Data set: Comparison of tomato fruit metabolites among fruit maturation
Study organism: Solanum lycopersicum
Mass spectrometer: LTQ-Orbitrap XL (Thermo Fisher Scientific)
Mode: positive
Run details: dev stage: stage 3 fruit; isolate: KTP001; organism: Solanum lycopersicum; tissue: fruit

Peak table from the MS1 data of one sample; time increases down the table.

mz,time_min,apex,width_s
195.088,1.19,2.4e5,13
206.026,1.19,4.9e4,5
181.071,1.19,4.2e4,15
215.128,1.19,3.3e4,15
428.037,1.19,3.3e4,7
109.028,1.21,7.7e4,19
578.368,1.21,6.6e4,8
810.415,1.21,3.9e4,6
113.060,1.21,3.8e4,17
141.018,1.23,2.1e5,7
427.017,1.23,1.6e5,12
340.124,1.23,1.4e5,8
153.091,1.23,4.0e4,13
109.101,1.23,3.9e4,10
325.043,1.23,3.5e4,6
171.149,1.25,2.3e5,15
204.087,1.25,1.4e5,31
187.097,1.25,5.5e4,20
139.075,1.25,3.3e4,13
131.090,1.25,3.3e4,5
195.088,1.27,2.9e5,11
112.051,1.27,2.8e5,6
244.093,1.27,2.3e5,5
238.092,1.27,1.3e5,6
256.081,1.27,1.3e5,7
168.066,1.27,6.5e4,13
111.044,1.27,6.1e4,81
115.075,1.27,4.2e4,26
227.128,1.27,3.8e4,24
104.053,1.29,3.0e5,5
189.123,1.29,2.6e5,5
263.087,1.29,1.9e5,5
321.093,1.29,1.7e5,5
111.008,1.29,1.3e5,4
332.134,1.29,1.3e5,5
274.092,1.29,1.3e5,5
233.059,1.29,1.1e5,5
172.061,1.29,1.1e5,6
162.022,1.29,1.1e5,6
372.114,1.29,9.4e4,6
309.088,1.29,8.8e4,4
160.060,1.29,7.0e4,6
337.076,1.29,5.9e4,6
233.113,1.29,5.8e4,5
123.047,1.29,5.6e4,12
222.097,1.29,5.6e4,9
276.108,1.29,5.4e4,5
117.055,1.29,5.1e4,27
218.102,1.29,3.4e4,5
402.088,1.31,3.1e5,7
162.076,1.31,2.5e5,5
250.038,1.31,2.4e5,5
152.071,1.31,1.4e5,5
154.086,1.31,1.4e5,5
256.129,1.31,1.3e5,5
364.065,1.31,1.3e5,6
137.060,1.31,1.2e5,5
188.092,1.31,1.1e5,9
123.055,1.31,6.6e4,11
594.115,1.31,6.4e4,6
578.325,1.31,6.1e4,7
164.074,1.31,5.4e4,8
131.047,1.31,5.0e4,9
407.031,1.33,1.8e5,11
599.058,1.33,1.6e5,11
193.037,1.33,1.2e5,7
210.057,1.33,9.8e4,6
292.103,1.33,5.7e4,10
181.122,1.33,3.9e4,15
109.065,1.33,3.5e4,17
423.008,1.33,3.3e4,9
438.981,1.35,3.0e5,11
423.017,1.35,2.0e5,11
615.035,1.35,1.5e5,7
578.204,1.35,8.1e4,30
153.127,1.35,5.8e4,17
601.048,1.35,3.8e4,6
578.126,1.37,1.0e5,7
241.155,1.37,9.7e4,32
261.145,1.37,6.8e4,7
578.294,1.37,5.8e4,16
286.092,1.37,5.0e4,6
254.102,1.37,4.4e4,18
327.075,1.37,4.1e4,6
457.026,1.37,4.0e4,10
132.091,1.39,2.5e5,8
132.084,1.39,1.8e5,6
327.065,1.39,1.6e5,16
474.218,1.39,1.5e5,15
578.032,1.39,1.0e5,10
578.051,1.39,9.5e4,15
322.107,1.39,8.5e4,9
277.092,1.39,6.8e4,15
237.087,1.39,4.2e4,18
158.045,1.39,4.0e4,7
578.378,1.41,1.2e5,16
198.461,1.41,8.3e4,14
578.316,1.41,8.0e4,13
578.474,1.41,6.1e4,11
131.750,1.41,4.5e4,9
199.262,1.43,1.9e5,11
294.155,1.43,1.1e5,14
578.278,1.43,1.0e5,9
318.191,1.43,7.3e4,12
793.843,1.43,5.3e4,15
190.017,1.43,4.9e4,18
309.004,1.43,4.8e4,8
199.280,1.43,4.8e4,5
199.344,1.43,4.7e4,10
188.055,1.45,1.4e5,16
578.260,1.45,9.4e4,8
578.074,1.45,9.2e4,24
578.088,1.45,8.2e4,13
578.017,1.45,6.9e4,13
578.238,1.45,6.7e4,18
577.954,1.45,6.3e4,13
457.043,1.45,5.9e4,9
276.144,1.45,5.6e4,12
199.276,1.45,5.4e4,12
170.045,1.45,4.4e4,29
335.787,1.45,4.4e4,13
199.244,1.45,3.8e4,19
327.059,1.47,1.8e5,13
363.155,1.47,1.8e5,6
524.197,1.47,1.7e5,8
319.150,1.47,1.2e5,7
578.156,1.47,7.8e4,15
578.135,1.47,6.4e4,15
362.144,1.47,5.6e4,5
198.466,1.47,5.2e4,16
199.272,1.47,5.1e4,14
175.021,1.47,4.6e4,6
190.123,1.47,3.4e4,7
190.013,1.47,3.3e4,34
199.258,1.49,2.4e5,8
578.143,1.49,1.6e5,12
183.078,1.49,1.5e5,7
182.088,1.49,1.5e5,7
578.063,1.49,1.5e5,7
182.074,1.49,1.2e5,10
182.090,1.49,9.8e4,7
369.129,1.49,8.5e4,5
199.254,1.49,8.3e4,10
577.999,1.49,8.1e4,12
578.228,1.49,7.5e4,12
199.340,1.49,7.0e4,7
199.177,1.49,6.1e4,10
226.011,1.49,6.0e4,12
198.455,1.49,5.1e4,14
190.103,1.49,4.4e4,15
164.074,1.49,3.5e4,13
294.118,1.51,2.7e5,7
327.069,1.51,1.3e5,12
312.165,1.51,1.1e5,14
307.186,1.51,1.0e5,8
327.078,1.51,6.6e4,15
658.147,1.51,4.9e4,8
332.074,1.51,4.2e4,9
199.249,1.51,4.0e4,14
206.102,1.53,2.0e5,8
578.192,1.53,1.1e5,19
132.126,1.53,9.0e4,13
457.047,1.53,4.5e4,9
276.108,1.55,9.4e4,9
578.005,1.55,4.1e4,11
195.088,1.57,3.2e5,6
362.086,1.57,6.9e4,7
327.047,1.57,6.0e4,6
578.097,1.57,4.8e4,4
119.090,1.57,4.6e4,30
186.076,1.57,3.7e4,11
284.018,1.57,3.6e4,55
199.262,1.59,1.2e5,13
139.050,1.59,7.5e4,7
166.072,1.59,7.4e4,8
129.018,1.59,5.1e4,12
578.238,1.59,5.1e4,11
578.268,1.59,3.8e4,26
457.027,1.59,3.7e4,7
339.155,1.61,2.4e5,10
269.101,1.63,1.6e5,7
328.125,1.63,9.1e4,7
427.017,1.63,6.5e4,20
578.126,1.63,6.2e4,10
262.998,1.63,5.8e4,33
237.087,1.63,4.7e4,26
578.023,1.63,3.4e4,9
203.139,1.63,3.2e4,18
287.980,1.65,5.8e4,43
268.113,1.67,5.4e4,7
578.109,1.67,4.1e4,20
267.097,1.69,4.3e4,9
360.150,1.71,8.1e4,41
327.074,1.71,6.9e4,12
189.123,1.71,5.2e4,17
152.071,1.71,4.2e4,20
343.124,1.71,3.4e4,25
104.107,1.73,2.4e5,40
189.039,1.73,1.1e5,9
578.134,1.73,4.2e4,15
